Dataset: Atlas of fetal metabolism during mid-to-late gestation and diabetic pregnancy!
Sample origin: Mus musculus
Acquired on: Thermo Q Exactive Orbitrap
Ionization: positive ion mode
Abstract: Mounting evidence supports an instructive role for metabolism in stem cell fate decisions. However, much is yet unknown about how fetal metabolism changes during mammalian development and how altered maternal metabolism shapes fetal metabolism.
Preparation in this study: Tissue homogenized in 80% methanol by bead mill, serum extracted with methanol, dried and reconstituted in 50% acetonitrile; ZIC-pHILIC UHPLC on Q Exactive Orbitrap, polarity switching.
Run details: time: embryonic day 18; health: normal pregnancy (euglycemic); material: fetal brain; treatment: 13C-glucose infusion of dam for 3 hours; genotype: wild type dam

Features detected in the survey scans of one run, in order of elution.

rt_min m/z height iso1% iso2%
22.13 159.007 6.7e3 - -
22.13 161.049 4.8e3 - -
22.13 352.969 4.8e3 - -
22.13 118.050 4.6e3 - -
22.18 124.041 1.1e4 - -
22.18 245.019 9.1e3 - -
22.18 403.935 8.2e3 - -
22.25 135.066 4.8e4 - -
22.25 282.971 1.5e4 - -
22.25 215.972 1.4e4 - -
22.25 174.012 1.0e4 - -
22.25 325.959 8.1e3 - -
22.25 264.932 4.8e3 - -
22.25 213.131 4.7e3 - -
22.25 101.071 4.6e3 - -
22.25 354.034 4.2e3 - -
22.25 124.043 4.0e3 - -
22.30 250.993 3.3e4 - -
22.30 174.000 2.8e4 - -
22.30 269.003 1.5e4 - -
22.30 157.028 1.2e4 - -
22.30 143.048 8.8e3 - -
22.30 282.923 7.4e3 - -
22.30 259.961 6.3e3 - -
22.30 118.005 5.9e3 - -
22.30 205.117 5.7e3 - -
22.30 122.969 5.6e3 - -
22.30 341.936 5.2e3 - -
22.35 182.023 5.8e4 - -
22.35 251.977 2.3e4 - -
22.35 195.976 1.7e4 - -
22.35 156.002 1.4e4 - -
22.35 180.002 8.6e3 - -
22.35 223.049 5.7e3 - -
22.35 263.959 4.8e3 - -
22.35 164.024 4.6e3 - -
22.41 140.996 1.6e4 - -
22.41 197.008 1.4e4 - -
22.41 139.029 1.3e4 - -
22.41 124.003 6.1e3 - -
22.41 116.002 5.5e3 - -
22.41 125.019 5.3e3 - -
22.41 182.028 5.2e3 - -
22.41 186.035 4.5e3 - -
22.41 175.107 3.9e3 - -
22.47 198.096 1.1e4 - -
22.47 140.020 6.0e3 - -
22.47 180.086 5.9e3 - -
22.47 225.019 5.2e3 - -
22.52 275.089 2.1e4 - -
22.52 375.923 6.0e3 - -
22.52 100.024 5.9e3 - -
22.52 164.164 4.8e3 - -
22.52 277.972 4.5e3 - -
22.58 166.045 8.4e4 - -
22.58 168.043 1.2e4 - -
22.58 224.075 4.3e3 - -
22.64 139.017 1.3e5 - -
22.64 122.006 4.8e4 - -
22.64 120.972 4.7e4 - -
22.64 137.983 4.1e4 - -
22.64 162.928 3.9e4 - -
22.64 97.991 3.6e4 - -
22.64 136.949 2.2e4 - -
22.64 290.033 1.8e4 - -
22.64 96.957 1.5e4 - -
22.64 212.117 1.4e4 - -
22.64 212.049 1.1e4 - -
22.64 128.070 6.5e3 - -
22.64 219.988 6.2e3 - -
22.64 82.014 5.5e3 - -
22.64 179.010 4.3e3 - -
22.64 284.986 4.2e3 - -
22.70 128.953 9.5e4 - -
22.70 186.943 5.8e4 12 15
22.70 202.921 4.4e4 - -
22.70 203.955 2.6e4 - -
22.70 274.055 2.6e4 - -
22.70 291.067 2.2e4 - -
22.70 212.174 2.1e4 - -
22.70 226.935 2.0e4 - -
22.70 268.892 1.3e4 - -
22.70 202.067 1.0e4 - -
22.70 356.004 1.0e4 - -
22.70 340.027 8.2e3 - -
22.76 212.060 8.4e4 - -
22.76 212.086 5.8e4 - -
22.76 212.136 2.0e4 - -
22.76 126.052 1.9e4 - -
22.76 166.974 1.7e4 - -
22.76 212.120 1.5e4 - -
22.76 296.050 1.4e4 - -
22.76 234.917 9.6e3 - -
22.81 212.083 7.0e4 - -
22.81 212.105 6.4e4 - -
22.81 209.068 5.7e4 - -
22.81 304.246 5.2e4 - -
22.81 256.057 4.7e4 - -
22.81 215.093 3.9e4 - -
22.81 351.935 3.8e4 - -
22.81 258.205 3.1e4 - -
22.81 374.901 2.6e4 - -
22.81 212.080 2.5e4 - -
22.81 212.032 2.4e4 - -
22.81 212.108 2.4e4 - -
22.81 438.376 2.1e4 - -
22.81 418.891 1.9e4 - -
22.81 378.898 1.8e4 - -
22.81 350.324 1.8e4 - -
22.81 299.256 1.5e4 - -
22.81 212.111 1.4e4 - -
22.81 452.879 1.4e4 - -
22.81 173.128 1.3e4 - -
22.81 223.062 1.2e4 - -
22.81 344.032 1.1e4 - -
22.81 399.248 1.0e4 - -
22.81 450.008 1.0e4 - -
22.81 346.030 9.3e3 - -
22.87 290.267 1.7e5 16 -
22.87 447.912 1.1e5 - -
22.87 432.235 1.1e5 26 -
22.87 278.210 9.5e4 19 -
22.87 430.885 9.4e4 - -
22.87 449.909 8.5e4 - -
22.87 432.883 7.7e4 - -
22.87 214.098 7.7e4 12 -
22.87 212.130 6.8e4 - -
22.87 415.209 6.5e4 29 -
22.87 327.006 5.8e4 - -
22.87 428.889 5.0e4 - -
22.87 445.915 4.9e4 - -
22.87 405.197 4.7e4 19 -
22.87 212.102 4.6e4 - -
22.87 332.277 4.3e4 - -
22.87 295.236 4.3e4 - -
22.87 401.245 4.2e4 - -
22.87 451.906 3.8e4 - -
22.87 315.251 3.7e4 - -
22.87 258.241 3.7e4 - -
22.87 346.980 3.5e4 - -
22.87 244.226 3.3e4 - -
22.87 434.879 3.2e4 - -
22.87 288.252 3.2e4 - -
22.87 318.298 3.1e4 - -
22.87 353.264 2.8e4 - -
22.87 423.247 2.7e4 - -
22.87 217.178 2.6e4 - -
22.87 267.205 2.6e4 - -
22.87 375.935 2.4e4 - -
22.87 196.080 2.4e4 - -
22.87 216.195 2.0e4 - -
22.87 316.283 1.9e4 - -
22.87 335.156 1.8e4 - -
22.87 306.298 1.8e4 - -
22.87 331.000 1.8e4 - -
22.87 310.199 1.8e4 - -
22.87 161.095 1.7e4 - -
22.87 545.996 1.7e4 - -
22.87 286.272 1.6e4 - -
22.87 91.054 1.6e4 - -
22.87 328.200 1.6e4 - -
22.87 348.308 1.5e4 - -
22.87 242.210 1.4e4 - -
22.87 482.402 1.4e4 - -
22.87 293.220 1.4e4 - -
22.87 246.195 1.3e4 - -
22.87 373.943 1.3e4 - -
22.87 243.136 1.3e4 - -
22.87 221.016 1.2e4 - -
22.87 122.081 1.2e4 - -
22.87 225.184 1.1e4 - -
22.87 316.186 1.0e4 - -
22.87 294.205 1.0e4 - -
22.87 209.189 9.9e3 - -
22.87 175.118 9.9e3 - -
22.87 268.189 9.7e3 - -
22.87 264.252 9.2e3 - -
22.87 212.340 8.8e3 - -
22.92 330.168 5.5e4 - -
22.92 300.288 3.1e4 - -
22.92 256.225 3.0e4 - -
22.92 680.476 2.7e4 44 -
22.92 381.295 2.3e4 - -
22.92 255.230 1.8e4 - -
22.92 91.054 1.7e4 - -
22.92 193.158 1.7e4 - -
22.92 163.074 1.7e4 - -
22.92 177.126 1.6e4 - -
22.92 174.148 1.6e4 - -
22.92 262.236 1.6e4 - -
22.92 284.195 1.6e4 - -
22.92 370.980 1.5e4 - -
22.92 336.324 1.4e4 - -
22.92 257.221 1.3e4 - -
22.92 223.168 1.2e4 - -
22.92 283.261 1.2e4 - -
22.92 251.126 1.1e4 - -
22.92 264.194 1.1e4 - -
22.92 299.304 9.8e3 - -
22.92 298.272 8.9e3 - -
22.97 238.179 1.2e5 15 -
22.97 250.179 9.9e4 13 -
22.97 383.215 9.5e4 - -
22.97 117.070 9.3e4 - -
22.97 158.153 7.9e4 - -
22.97 205.085 6.4e4 - -
22.97 200.200 5.3e4 - -
22.97 200.163 5.1e4 - -
22.97 190.049 4.7e4 - -
22.97 272.257 4.5e4 - -
22.97 214.179 4.1e4 - -
22.97 172.169 4.0e4 - -
22.97 212.058 4.0e4 - -
22.97 220.168 3.9e4 - -
22.97 406.220 3.7e4 27 -
22.97 186.184 3.6e4 - -
22.97 224.200 2.9e4 - -
22.97 330.215 2.9e4 - -
22.97 231.115 2.8e4 - -
22.97 370.231 2.8e4 - -
22.97 211.168 2.7e4 - -
22.97 186.148 2.6e4 - -
22.97 242.246 2.5e4 - -
22.97 222.148 2.5e4 - -
22.97 297.158 2.4e4 - -
22.97 241.084 2.4e4 - -
22.97 214.215 2.3e4 - -
22.97 198.184 2.3e4 - -
22.97 353.205 2.2e4 - -
22.97 327.076 2.0e4 - -
22.97 219.098 2.0e4 - -
22.97 355.366 2.0e4 - -
22.97 249.184 1.9e4 - -
22.97 261.158 1.9e4 - -
22.97 313.188 1.9e4 - -
22.97 166.085 1.9e4 - -
22.97 162.112 1.8e4 - -
22.97 226.179 1.7e4 - -
22.97 251.174 1.7e4 - -
22.97 223.179 1.5e4 - -
22.97 144.138 1.4e4 - -
22.97 209.059 1.3e4 - -
22.97 310.308 1.3e4 - -
22.97 400.885 1.3e4 - -
22.97 241.215 1.3e4 - -
22.97 388.209 1.2e4 - -
22.97 234.184 1.2e4 - -
22.97 292.283 1.1e4 - -
22.97 201.184 1.1e4 - -
22.97 208.168 1.1e4 - -
22.97 146.117 1.0e4 - -
22.97 178.122 1.0e4 - -
22.97 171.120 8.5e3 - -
22.97 188.164 8.3e3 - -
22.97 119.085 8.3e3 - -
22.97 191.178 7.6e3 - -
22.97 257.246 7.5e3 - -
23.03 249.195 1.3e5 16 -
23.03 256.262 1.2e5 16 -
23.03 236.072 8.8e4 - -
23.03 210.184 5.4e4 - -
23.03 181.132 4.6e4 - -
23.03 188.957 4.5e4 - -
23.03 190.956 4.0e4 - -
23.03 212.114 2.8e4 - -
23.03 180.101 2.4e4 - -
23.03 219.046 2.3e4 - -
23.03 225.195 2.1e4 - -
23.03 284.293 2.1e4 - -
23.03 212.072 2.1e4 - -
23.03 194.153 1.9e4 - -
23.03 165.101 1.8e4 - -
23.03 162.091 1.7e4 - -
23.03 212.053 1.7e4 - -
23.03 250.986 1.7e4 - -
23.03 230.116 1.7e4 - -
23.03 226.121 1.6e4 - -
23.03 156.138 1.6e4 - -
23.03 182.117 1.5e4 - -
23.03 433.354 1.4e4 - -
23.03 247.179 1.3e4 - -
23.03 170.153 1.3e4 - -
23.03 154.122 1.3e4 - -
23.03 270.278 1.2e4 - -
23.03 222.184 1.1e4 - -
23.03 179.117 1.1e4 - -
23.03 313.981 1.0e4 - -
23.03 168.137 1.0e4 - -
23.03 192.137 1.0e4 - -
23.03 136.111 9.4e3 - -
23.03 263.210 8.9e3 - -
23.09 220.132 1.1e5 - -
23.09 202.122 9.2e4 - -
23.09 169.133 7.5e4 - -
23.09 236.200 2.7e4 - -
23.09 614.568 1.2e4 - -
23.09 125.107 9.5e3 - -
23.14 158.096 4.0e4 - -
23.14 132.076 2.8e4 - -
23.14 147.076 2.3e4 - -
23.14 226.158 2.0e4 - -
23.14 181.169 2.0e4 - -
23.14 195.185 1.7e4 - -
23.14 313.319 9.0e3 - -
23.20 218.210 7.4e4 12 -
23.20 122.060 5.1e4 - -
23.20 144.080 2.4e4 - -
23.20 308.089 1.4e4 - -
23.20 198.090 1.2e4 - -
23.20 195.112 1.2e4 - -
23.26 184.169 2.0e4 - -
23.26 198.127 6.9e3 - -
23.26 234.090 6.5e3 - -
23.26 130.065 5.2e3 - -
23.26 112.050 4.8e3 - -
23.26 89.071 4.2e3 - -
23.32 138.065 1.8e4 - -
23.32 198.054 1.2e4 - -
23.44 212.177 3.7e4 - -
23.44 212.104 2.1e4 - -
23.44 171.172 1.1e4 - -
23.44 185.127 4.2e3 - -
23.56 151.032 6.3e3 - -
23.56 642.599 5.0e3 - -
23.56 85.051 4.4e3 - -
23.62 196.012 1.3e4 - -
23.62 270.314 7.7e3 - -
23.62 295.971 5.8e3 - -
23.62 298.345 5.7e3 - -
23.68 178.985 4.4e4 - -
23.68 200.967 2.1e4 - -
23.68 391.958 1.3e4 - -
23.68 169.001 1.2e4 - -
23.68 202.962 7.9e3 - -
23.68 196.117 4.8e3 - -
23.68 164.106 4.2e3 - -
23.68 361.210 3.9e3 - -
23.74 180.981 1.7e4 - -
23.74 164.970 9.2e3 - -
23.74 212.023 5.7e3 - -
23.74 324.142 3.5e3 - -
23.74 300.927 3.4e3 - -
23.80 242.283 2.6e4 19 -
23.80 188.947 5.1e3 - -
23.80 183.992 3.7e3 - -
23.80 157.133 3.7e3 - -
23.86 214.252 2.1e4 - -
23.86 216.978 6.0e3 - -
23.86 198.007 5.8e3 - -
23.86 201.147 4.3e3 - -
23.86 139.075 4.0e3 - -
23.92 181.996 8.4e3 - -
23.98 212.074 1.5e4 - -
23.98 214.982 1.5e4 - -
23.98 207.016 1.3e4 - -
23.98 212.117 1.1e4 - -
23.98 209.012 5.0e3 - -
23.98 322.034 3.8e3 - -
24.04 212.104 2.0e4 - -
24.04 244.262 5.8e3 - -
24.04 155.069 4.3e3 - -
24.10 193.001 9.3e4 7 37
24.10 196.994 5.4e3 - -
24.10 366.072 4.2e3 - -
24.16 333.187 3.9e3 - -
24.16 183.017 3.8e3 - -
24.22 224.090 4.3e3 - -
24.22 285.179 3.9e3 - -
24.34 210.027 1.2e4 - -
24.52 260.147 3.9e3 - -
24.52 380.334 3.8e3 - -
24.58 212.114 9.6e3 - -
24.58 269.209 4.1e3 - -
24.58 254.148 3.9e3 - -
24.64 212.009 4.9e3 - -
24.70 171.171 6.6e3 - -
24.70 152.070 3.7e3 - -
24.70 138.054 3.4e3 - -
24.76 212.104 2.2e4 - -
24.76 199.132 5.3e3 - -
24.76 208.162 4.3e3 - -
24.76 129.065 4.3e3 - -
24.76 199.096 4.1e3 - -
24.76 137.024 3.9e3 - -
24.76 364.339 3.7e3 - -
24.76 235.136 3.7e3 - -
24.82 194.153 1.1e4 - -
24.82 143.070 4.5e3 - -
24.82 170.080 4.5e3 - -
24.82 388.340 4.0e3 - -
24.82 215.138 3.9e3 - -
24.82 212.163 3.7e3 - -
24.88 212.118 6.1e3 - -
24.88 140.070 4.0e3 - -
24.94 230.129 5.0e3 - -
24.94 241.215 4.5e3 - -
25.00 258.277 6.2e3 - -
25.00 327.168 4.5e3 - -
25.00 333.187 3.9e3 - -
25.06 213.093 1.5e4 - -
